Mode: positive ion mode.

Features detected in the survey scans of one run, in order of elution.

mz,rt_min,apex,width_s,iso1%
545.468,16.48,1.5e1,4,-
556.579,16.48,1.3e1,5,-
557.484,16.48,1.0e1,4,-
671.608,16.48,1.0e1,3,-
596.609,16.49,3.7e1,6,-
622.633,16.49,3.3e1,13,-
616.585,16.49,2.8e1,5,-
542.564,16.49,1.8e1,5,-
112.521,16.49,1.2e1,3,-
273.167,16.50,3.6e1,12,-
217.106,16.50,2.3e1,13,-
579.565,16.50,2.3e1,8,-
615.141,16.50,1.7e1,8,-
525.526,16.50,1.5e1,5,-
185.119,16.50,1.1e1,5,-
476.421,16.50,5.1e0,6,-
634.621,16.51,3.7e1,5,-
157.082,16.51,1.8e1,5,-
653.653,16.51,1.5e1,5,-
732.703,16.51,1.3e1,4,-
584.479,16.51,8.1e0,3,-
550.535,16.52,2.7e1,6,-
540.541,16.52,2.2e1,2,-
672.643,16.52,2.0e1,9,-
595.584,16.52,2.4e1,5,-
675.585,16.52,1.4e1,6,-
656.614,16.52,1.3e1,5,-
505.453,16.52,1.1e1,4,-
355.190,16.52,7.1e0,5,-
615.559,16.53,1.9e1,6,-
572.515,16.53,1.6e1,5,-
147.934,16.53,1.6e1,3,-
453.779,16.53,1.2e1,4,-
575.388,16.53,1.1e1,4,-
526.529,16.54,2.4e1,4,-
553.547,16.54,2.2e1,6,-
661.478,16.54,8.1e0,5,-
580.583,16.55,3.8e1,5,-
590.572,16.55,2.8e1,4,-
149.021,16.55,9.1e0,5,-
